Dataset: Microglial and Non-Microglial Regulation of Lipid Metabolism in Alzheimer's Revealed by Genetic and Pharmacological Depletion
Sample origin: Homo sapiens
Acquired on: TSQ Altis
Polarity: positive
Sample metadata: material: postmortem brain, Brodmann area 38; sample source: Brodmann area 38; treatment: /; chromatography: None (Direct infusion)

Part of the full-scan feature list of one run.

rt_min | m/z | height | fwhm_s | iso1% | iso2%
5.22 | 918.0 | 2.2e5 | 21 | - | -
5.22 | 994.1 | 2.1e5 | 11 | - | -
5.22 | 967.4 | 1.9e5 | 14 | - | -
5.24 | 672.1 | 2.5e5 | 291 | - | -
5.24 | 959.8 | 2.4e5 | 266 | - | -
5.24 | 987.4 | 2.4e5 | 18 | - | -
5.24 | 954.4 | 2.3e5 | 14 | - | -
5.24 | 610.4 | 2.2e5 | 21 | - | -
5.24 | 903.7 | 2.0e5 | 265 | - | -
5.24 | 698.1 | 1.9e5 | 15 | - | -
5.24 | 993.3 | 1.8e5 | 5 | - | -
5.25 | 955.6 | 2.5e5 | 266 | - | -
5.25 | 641.0 | 2.3e5 | 13 | - | -
5.25 | 887.9 | 2.3e5 | 17 | - | -
5.26 | 617.3 | 2.5e5 | 23 | - | -
5.26 | 876.4 | 2.5e5 | 14 | - | -
5.26 | 956.7 | 2.5e5 | 275 | - | -
5.26 | 894.7 | 2.4e5 | 280 | - | -
5.26 | 686.1 | 2.4e5 | 260 | - | -
5.26 | 685.6 | 2.4e5 | 7 | - | -
5.26 | 893.6 | 2.3e5 | 286 | - | -
5.26 | 625.9 | 2.3e5 | 7 | - | -
5.26 | 972.8 | 2.2e5 | 15 | - | -
5.26 | 941.2 | 2.0e5 | 7 | - | -
5.26 | 951.1 | 1.7e5 | 9 | - | -
5.28 | 611.9 | 2.5e5 | 18 | - | -
5.28 | 926.6 | 2.4e5 | 262 | - | -
5.28 | 969.7 | 2.1e5 | 6 | - | -
5.29 | 975.0 | 2.2e5 | 8 | 88 | -
5.29 | 628.5 | 2.1e5 | 23 | - | -
5.29 | 999.4 | 2.1e5 | 14 | - | -
5.30 | 706.9 | 2.4e5 | 11 | - | -
5.30 | 971.4 | 2.4e5 | 10 | - | -
5.30 | 919.0 | 2.2e5 | 28 | - | -
5.30 | 689.6 | 2.2e5 | 7 | - | -
5.30 | 943.0 | 2.1e5 | 15 | - | -
5.30 | 985.0 | 2.0e5 | 10 | - | -
5.30 | 995.0 | 1.7e5 | 260 | - | -
5.32 | 996.8 | 2.5e5 | 265 | - | -
5.32 | 984.5 | 2.4e5 | 261 | - | -
5.32 | 976.9 | 2.4e5 | 22 | 85 | -
5.32 | 925.8 | 1.8e5 | 10 | - | -
5.33 | 863.7 | 2.5e5 | 272 | - | -
5.33 | 905.5 | 2.3e5 | 13 | - | -
5.33 | 626.3 | 2.2e5 | 7 | - | -
5.33 | 892.8 | 2.1e5 | 11 | - | -
5.33 | 934.3 | 2.0e5 | 7 | - | -
5.34 | 825.2 | 2.4e5 | 14 | - | -
5.34 | 955.9 | 2.1e5 | 53 | - | -
5.34 | 926.2 | 2.1e5 | 12 | - | -
5.34 | 981.1 | 2.1e5 | 25 | - | -
5.34 | 990.5 | 2.0e5 | 24 | - | -
5.36 | 957.7 | 2.4e5 | 12 | - | -
5.37 | 630.7 | 2.5e5 | 7 | - | -
5.37 | 935.1 | 2.3e5 | 266 | - | -
5.37 | 954.0 | 2.3e5 | 31 | - | -
5.37 | 952.9 | 2.2e5 | 272 | - | -
5.38 | 719.4 | 2.6e5 | 9 | - | -
5.38 | 927.7 | 2.5e5 | 285 | - | -
5.38 | 704.8 | 2.4e5 | 12 | - | -
5.38 | 996.1 | 2.4e5 | 28 | - | -
5.38 | 951.4 | 2.3e5 | 16 | - | -
5.38 | 725.8 | 2.3e5 | 15 | - | -
5.38 | 978.3 | 1.9e5 | 6 | - | -
5.38 | 932.4 | 1.9e5 | 10 | - | -
5.40 | 911.7 | 2.5e5 | 41 | - | -
5.40 | 939.5 | 2.2e5 | 26 | - | -
5.40 | 950.1 | 2.2e5 | 274 | - | -
5.40 | 982.6 | 2.2e5 | 19 | - | -
5.40 | 984.8 | 1.7e5 | 3 | - | -
5.40 | 967.2 | 1.6e5 | 3 | - | -
5.41 | 942.2 | 2.4e5 | 6 | - | -
5.41 | 925.3 | 2.3e5 | 294 | - | -
5.41 | 995.7 | 2.3e5 | 17 | - | -
5.41 | 904.2 | 2.2e5 | 20 | - | -
5.42 | 617.7 | 2.4e5 | 21 | - | -
5.42 | 643.7 | 2.4e5 | 26 | - | -
5.44 | 879.9 | 2.5e5 | 15 | - | -
5.44 | 920.9 | 2.4e5 | 21 | - | -
5.44 | 637.0 | 2.4e5 | 7 | - | -
5.44 | 685.4 | 2.3e5 | 273 | - | -
5.44 | 991.3 | 1.6e5 | 7 | - | -
5.45 | 662.9 | 2.5e5 | 23 | - | -
5.45 | 978.0 | 2.2e5 | 14 | - | -
5.45 | 607.0 | 1.9e5 | 10 | - | -
5.45 | 992.1 | 1.7e5 | 12 | - | -
5.46 | 686.4 | 2.4e5 | 10 | - | -
5.46 | 728.8 | 1.9e5 | 4 | - | -
5.48 | 906.1 | 2.3e5 | 6 | - | -
5.48 | 885.9 | 2.3e5 | 12 | - | -
5.49 | 626.5 | 2.5e5 | 273 | - | -
5.49 | 707.0 | 2.3e5 | 9 | - | -
5.49 | 990.0 | 2.2e5 | 49 | - | -
5.49 | 903.7 | 2.2e5 | 3 | - | -
5.49 | 855.2 | 1.9e5 | 14 | - | -
5.50 | 959.6 | 2.5e5 | 14 | - | -
5.50 | 656.8 | 2.5e5 | 9 | - | -
5.50 | 620.5 | 2.4e5 | 279 | - | -
5.52 | 982.1 | 2.4e5 | 10 | - | -
5.52 | 664.1 | 2.4e5 | 31 | - | -
